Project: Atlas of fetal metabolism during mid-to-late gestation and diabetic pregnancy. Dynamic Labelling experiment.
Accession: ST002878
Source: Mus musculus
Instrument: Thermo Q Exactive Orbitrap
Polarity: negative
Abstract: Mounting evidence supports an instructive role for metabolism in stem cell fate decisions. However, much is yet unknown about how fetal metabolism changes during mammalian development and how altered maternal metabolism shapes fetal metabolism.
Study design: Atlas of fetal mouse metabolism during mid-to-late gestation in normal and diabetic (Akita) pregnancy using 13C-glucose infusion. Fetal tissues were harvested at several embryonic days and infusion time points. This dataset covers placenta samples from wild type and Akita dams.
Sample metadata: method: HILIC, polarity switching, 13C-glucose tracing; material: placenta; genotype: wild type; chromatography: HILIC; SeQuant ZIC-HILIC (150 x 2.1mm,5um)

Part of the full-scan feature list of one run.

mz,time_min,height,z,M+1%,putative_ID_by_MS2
94.979,10.92,1.9e6,-,-,
604.068,10.98,2.2e6,1,20,
481.976,10.98,4.8e5,1,11,
626.050,10.98,4.0e5,1,21,
338.988,11.09,8.9e5,1,9,
304.078,11.25,5.3e5,1,10,
521.982,11.59,6.6e5,1,13,
579.025,11.70,3.8e5,1,19,
323.145,11.81,5.5e5,1,12,
145.097,11.92,8.2e6,1,7,
313.185,11.92,1.1e6,1,11,
319.063,11.92,6.7e5,1,10,
173.103,12.35,4.1e6,1,6,
172.957,12.35,2.7e6,-,-,
154.946,12.35,1.9e6,-,-,
131.081,12.35,1.6e6,1,4,
195.085,12.35,7.7e5,1,6,
232.924,12.35,5.9e5,-,-,
178.059,12.35,4.9e5,1,6,
369.197,12.35,3.7e5,1,15,
94.979,12.41,2.3e6,-,-,
116.927,12.58,1.5e6,-,-,
320.062,12.63,5.1e6,1,12,
302.051,12.63,4.4e6,1,12,
194.905,12.63,1.9e6,-,-,
240.051,12.63,1.5e6,-,-,
342.043,12.63,1.1e6,1,13,C11H13NNaO10-
364.025,12.63,4.2e5,-,-,
272.883,12.63,3.4e5,-,-,
170.996,12.63,3.3e5,-,-,
187.119,12.73,6.2e5,1,7,
76.969,12.73,5.1e5,-,-,
94.979,13.11,2.0e6,1,0,
94.979,14.02,2.0e6,-,-,
94.979,15.18,2.0e6,-,-,
100.984,15.39,2.7e6,-,-,
347.885,15.45,8.5e5,1,5,
612.795,15.51,1.2e6,1,9,
824.723,15.51,1.1e6,1,9,
718.759,15.51,8.1e5,1,10,
506.830,15.51,6.8e5,1,7,
632.791,15.51,5.7e5,1,11,
665.777,15.51,5.5e5,1,10,
559.813,15.51,4.8e5,1,8,
546.823,15.51,4.7e5,1,7,
162.959,15.56,9.1e6,1,1,
228.931,15.56,9.0e6,1,2,
122.966,15.56,8.3e6,1,1,
188.938,15.56,4.4e6,1,2,
140.977,15.56,4.1e6,1,1,
100.984,15.56,4.1e6,1,1,
400.867,15.56,3.4e6,1,5,
334.895,15.56,2.9e6,1,4,
294.903,15.56,2.3e6,1,3,
206.949,15.56,2.0e6,1,2,
277.924,15.56,1.4e6,1,3,
171.959,15.56,1.3e6,-,-,
440.859,15.56,1.2e6,1,5,
184.967,15.56,1.0e6,-,-,
268.924,15.56,9.8e5,-,-,
312.914,15.56,8.7e5,1,4,
367.881,15.56,8.3e5,-,-,
237.931,15.56,8.0e5,-,-,
930.687,15.56,7.8e5,1,11,
166.956,15.56,7.6e5,-,-,
96.987,15.56,6.4e5,-,-,
343.895,15.56,6.0e5,1,5,
80.010,15.56,5.5e5,-,-,
144.974,15.56,5.0e5,-,-,
685.773,15.56,4.9e5,1,11,
145.982,15.56,4.7e5,1,6,
579.809,15.56,4.0e5,-,-,
738.755,15.56,3.5e5,1,13,
771.741,15.56,3.5e5,1,14,
310.877,15.74,5.3e5,-,-,
350.869,15.74,4.6e5,-,-,
456.833,15.74,3.6e5,-,-,
204.912,15.80,1.1e6,-,-,
244.905,15.80,7.2e5,-,-,
94.979,15.85,2.0e6,-,-,
260.879,15.85,4.6e5,-,-,
342.824,15.85,4.5e5,-,-,
220.886,15.97,2.3e6,1,2,
72.968,15.97,2.0e6,-,-,
138.940,15.97,8.5e5,-,-,
276.853,15.97,7.1e5,-,-,
358.798,15.97,5.7e5,-,-,
116.958,16.02,1.1e7,1,1,
236.860,16.02,9.5e6,1,2,
160.948,16.02,4.1e6,1,2,
139.974,16.02,3.2e6,-,-,
95.984,16.02,2.6e6,-,-,
198.904,16.02,2.4e6,1,2,
154.914,16.02,2.3e6,-,-,
292.827,16.02,1.8e6,1,3,
374.772,16.02,1.1e6,1,3,
216.915,16.02,5.6e5,-,-,
430.738,16.02,5.4e5,1,4,
336.817,16.02,5.4e5,-,-,
301.827,16.02,4.8e5,-,-,
512.684,16.02,4.6e5,1,5,
172.925,16.02,3.4e5,-,-,
496.710,16.08,3.3e5,-,-,
414.765,16.14,3.8e5,1,4,
342.824,16.25,4.8e5,-,-,
260.879,16.30,4.9e5,-,-,
326.851,16.30,4.4e5,-,-,
204.912,16.36,8.1e5,1,2,
244.905,16.36,6.5e5,1,2,
310.877,16.41,4.6e5,1,3,
350.869,16.41,3.2e5,1,5,
400.867,16.58,3.7e5,1,5,
228.931,16.64,1.1e6,-,-,
162.959,16.64,7.9e5,-,-,
334.895,16.64,5.1e5,1,4,
188.938,16.64,4.4e5,1,2,
122.966,16.64,3.7e5,-,-,
294.903,16.64,3.7e5,-,-,
94.979,17.15,1.7e6,-,-,
116.927,18.34,2.6e6,-,-,
194.905,18.34,2.1e6,-,-,
94.979,18.34,1.8e6,-,-,
195.905,18.34,3.4e5,1,7,
94.992,18.62,7.5e5,-,-,
94.979,20.66,1.7e6,-,-,
94.979,21.04,1.7e6,-,-,
254.918,21.26,4.0e5,-,-,
94.992,21.37,1.1e6,-,-,
314.885,21.37,3.3e5,-,-,
250.947,21.42,5.5e5,-,-,
328.924,21.54,5.8e5,1,15,
154.959,21.59,5.3e5,-,-,
94.992,21.86,1.1e6,-,-,
94.992,22.25,1.0e6,-,-,
94.992,22.47,1.1e6,-,-,
172.957,22.96,1.1e6,-,-,
154.946,22.96,8.1e5,-,-,
255.232,23.02,2.1e6,1,16,
235.121,23.02,2.0e6,1,13,
283.264,23.02,1.4e6,1,21,
148.951,23.07,6.5e5,-,-,
170.996,23.12,6.9e5,1,3,
205.159,23.12,5.3e5,1,15,
406.901,23.12,5.0e5,1,21,
94.979,23.29,2.2e6,-,-,
135.944,23.45,5.0e5,-,-,
